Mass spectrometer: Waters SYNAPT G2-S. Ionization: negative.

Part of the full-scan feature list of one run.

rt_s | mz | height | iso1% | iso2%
268 | 225.113 | 2.7e2 | - | -
268 | 415.192 | 2.6e2 | - | -
269 | 241.144 | 8.3e2 | - | -
269 | 637.142 | 6.7e2 | - | -
269 | 150.056 | 4.1e2 | - | -
269 | 418.206 | 3.7e2 | - | -
269 | 543.044 | 3.2e2 | - | -
269 | 607.130 | 3.0e2 | - | -
269 | 360.147 | 2.8e2 | - | -
270 | 273.170 | 1.8e3 | - | -
270 | 237.125 | 1.0e3 | - | -
270 | 570.280 | 7.8e2 | - | -
270 | 373.150 | 7.4e2 | - | -
270 | 337.126 | 6.1e2 | - | -
270 | 404.130 | 4.1e2 | - | -
270 | 301.146 | 4.1e2 | - | -
270 | 539.133 | 3.7e2 | - | -
270 | 403.195 | 3.0e2 | - | -
270 | 399.122 | 2.8e2 | - | -
270 | 177.002 | 2.3e2 | - | -
271 | 243.123 | 2.6e3 | - | -
271 | 321.011 | 1.7e3 | 13 | -
271 | 738.273 | 1.0e3 | - | -
271 | 188.986 | 8.1e2 | - | -
271 | 212.002 | 6.6e2 | - | -
271 | 206.155 | 6.4e2 | - | -
271 | 427.196 | 5.5e2 | - | -
271 | 522.202 | 5.5e2 | - | -
271 | 224.165 | 4.4e2 | - | -
271 | 265.106 | 3.9e2 | - | -
271 | 333.192 | 3.4e2 | - | -
271 | 388.102 | 3.3e2 | - | -
271 | 266.140 | 2.2e2 | - | -
271 | 299.150 | 2.2e2 | - | -
271 | 244.997 | 2.1e2 | - | -
272 | 387.166 | 2.5e3 | 15 | -
272 | 575.274 | 2.0e3 | - | -
272 | 850.444 | 1.8e3 | - | -
272 | 398.112 | 1.3e3 | - | -
272 | 368.080 | 1.2e3 | 36 | -
272 | 403.160 | 1.0e3 | - | -
272 | 155.107 | 9.8e2 | - | -
272 | 378.155 | 9.4e2 | - | -
272 | 352.113 | 8.8e2 | - | -
272 | 590.230 | 6.3e2 | - | -
272 | 413.076 | 4.4e2 | - | -
272 | 509.224 | 3.7e2 | - | -
272 | 489.259 | 3.6e2 | - | -
272 | 529.066 | 3.0e2 | - | -
272 | 357.119 | 2.6e2 | - | -
272 | 448.216 | 2.2e2 | - | -
273 | 198.113 | 2.5e3 | 12 | -
273 | 431.192 | 1.5e3 | 25 | -
273 | 551.271 | 9.4e2 | - | -
273 | 433.112 | 9.2e2 | - | -
273 | 695.173 | 3.9e2 | - | -
273 | 449.199 | 3.7e2 | - | -
273 | 226.030 | 3.6e2 | - | -
273 | 349.146 | 2.4e2 | - | -
274 | 383.171 | 2.8e3 | 18 | -
274 | 473.072 | 2.7e3 | 30 | -
274 | 171.102 | 1.5e3 | - | -
274 | 455.277 | 1.2e3 | - | -
274 | 231.123 | 1.1e3 | 15 | -
274 | 319.139 | 9.2e2 | - | -
274 | 297.040 | 9.1e2 | - | -
274 | 373.185 | 7.0e2 | - | -
274 | 234.974 | 5.5e2 | - | -
274 | 153.091 | 4.3e2 | - | -
274 | 285.041 | 4.1e2 | - | -
274 | 203.081 | 2.8e2 | - | -
274 | 351.000 | 2.3e2 | - | -
274 | 289.002 | 2.3e2 | - | -
275 | 142.123 | 3.3e3 | - | -
275 | 435.224 | 3.1e3 | - | -
275 | 505.099 | 2.2e3 | 30 | -
275 | 329.067 | 1.0e3 | - | -
275 | 457.186 | 9.5e2 | - | -
275 | 380.174 | 8.9e2 | - | -
275 | 267.122 | 6.6e2 | - | -
275 | 426.148 | 5.6e2 | - | -
275 | 313.165 | 2.7e2 | - | -
275 | 183.102 | 2.6e2 | - | -
275 | 259.028 | 2.3e2 | - | -
277 | 254.101 | 2.7e3 | 15 | -
277 | 316.072 | 1.5e3 | - | -
277 | 365.018 | 1.3e3 | - | -
277 | 286.040 | 5.8e2 | - | -
277 | 289.166 | 5.7e2 | - | -
277 | 295.127 | 5.5e2 | - | -
277 | 695.178 | 4.3e2 | 56 | -
277 | 427.157 | 3.4e2 | - | -
277 | 347.208 | 3.3e2 | - | -
277 | 397.160 | 2.7e2 | - | -
277 | 178.050 | 2.3e2 | - | -
277 | 358.132 | 2.1e2 | - | -
278 | 395.165 | 3.5e3 | - | -
278 | 254.139 | 2.4e3 | 14 | -
278 | 285.170 | 1.7e3 | 28 | -
278 | 465.199 | 8.2e2 | - | -
278 | 295.130 | 4.3e2 | - | -
278 | 384.059 | 2.7e2 | - | -
278 | 147.044 | 2.6e2 | - | -
278 | 277.110 | 2.4e2 | - | -
278 | 379.146 | 2.3e2 | - | -
279 | 433.209 | 2.0e3 | 21 | -
279 | 387.000 | 5.5e2 | - | -
279 | 515.238 | 4.4e2 | - | -
279 | 399.127 | 2.7e2 | - | -
279 | 397.151 | 2.3e2 | - | -
279 | 187.097 | 2.3e2 | - | -
280 | 419.099 | 2.6e3 | 23 | -
280 | 331.115 | 1.5e3 | 28 | -
280 | 253.017 | 5.9e2 | - | -
280 | 165.092 | 5.2e2 | - | -
280 | 179.070 | 3.3e2 | - | -
281 | 563.178 | 2.9e3 | 24 | 4
281 | 219.138 | 1.9e3 | - | -
281 | 207.066 | 4.3e2 | - | -
281 | 309.029 | 3.4e2 | - | -
281 | 421.162 | 3.3e2 | - | -
281 | 377.181 | 3.0e2 | - | -
281 | 393.086 | 2.3e2 | - | -
281 | 383.099 | 2.2e2 | - | -
282 | 243.103 | 2.1e3 | - | -
282 | 514.235 | 2.0e3 | - | -
282 | 329.100 | 1.5e3 | 17 | -
282 | 247.058 | 1.4e3 | - | -
282 | 282.134 | 1.4e3 | 18 | -
282 | 137.097 | 7.5e2 | - | -
282 | 217.123 | 6.3e2 | - | -
282 | 353.031 | 4.5e2 | - | -
282 | 228.079 | 4.4e2 | - | -
282 | 181.087 | 3.1e2 | - | -
282 | 135.045 | 2.4e2 | - | -
282 | 350.123 | 2.0e2 | - | -
283 | 361.151 | 4.2e3 | 20 | -
283 | 387.202 | 3.3e3 | 20 | -
283 | 199.097 | 1.4e3 | 12 | -
283 | 184.097 | 1.0e3 | - | -
283 | 238.108 | 7.2e2 | - | -
283 | 201.113 | 4.9e2 | - | -
283 | 527.048 | 4.5e2 | - | -
283 | 169.123 | 4.1e2 | - | -
283 | 385.113 | 2.9e2 | - | -
283 | 431.226 | 2.6e2 | - | -
283 | 525.269 | 2.3e2 | - | -
283 | 335.149 | 2.1e2 | - | -
284 | 383.172 | 1.4e3 | 28 | -
284 | 363.165 | 1.3e3 | - | -
284 | 389.145 | 1.1e3 | 16 | -
284 | 508.223 | 3.1e2 | - | -
284 | 213.113 | 2.9e2 | - | -
284 | 415.201 | 2.1e2 | - | -
284 | 429.138 | 2.0e2 | - | -
285 | 198.113 | 2.0e3 | - | -
285 | 265.144 | 1.1e3 | - | -
285 | 375.166 | 5.1e2 | - | -
285 | 253.051 | 4.4e2 | - | -
285 | 256.157 | 4.1e2 | - | -
285 | 638.148 | 2.2e2 | - | -
286 | 385.186 | 1.5e3 | - | -
286 | 361.187 | 1.1e3 | 26 | -
286 | 447.129 | 1.0e3 | - | -
286 | 253.144 | 4.7e2 | - | -
286 | 791.431 | 3.1e2 | - | -
288 | 377.197 | 1.5e3 | 32 | -
288 | 475.088 | 7.7e2 | 21 | -
288 | 343.086 | 7.3e2 | - | -
288 | 337.122 | 4.0e2 | - | -
288 | 291.090 | 3.5e2 | - | -
288 | 463.182 | 3.1e2 | - | -
288 | 431.230 | 2.8e2 | - | -
288 | 215.002 | 2.8e2 | - | -
288 | 426.160 | 2.5e2 | - | -
288 | 717.160 | 2.4e2 | - | -
289 | 488.159 | 3.1e3 | 25 | -
289 | 347.172 | 3.0e3 | 17 | -
289 | 359.116 | 7.6e2 | - | -
289 | 130.966 | 5.9e2 | - | -
289 | 254.102 | 3.6e2 | - | -
289 | 556.147 | 3.3e2 | - | -
289 | 255.160 | 2.5e2 | - | -
289 | 146.961 | 2.1e2 | - | -
289 | 415.160 | 2.0e2 | - | -
290 | 186.113 | 4.2e3 | 8 | -
290 | 267.160 | 6.1e2 | - | -
290 | 347.208 | 5.8e2 | - | -
290 | 271.155 | 5.1e2 | - | -
290 | 648.303 | 3.6e2 | - | -
290 | 529.064 | 2.7e2 | - | -
290 | 443.193 | 2.3e2 | - | -
291 | 321.156 | 7.7e2 | 19 | -
291 | 254.140 | 3.4e2 | - | -
291 | 421.153 | 3.0e2 | - | -
291 | 301.146 | 2.6e2 | - | -
291 | 419.190 | 2.5e2 | - | -
291 | 663.269 | 2.3e2 | - | -
291 | 405.214 | 2.1e2 | - | -
291 | 691.190 | 2.1e2 | - | -
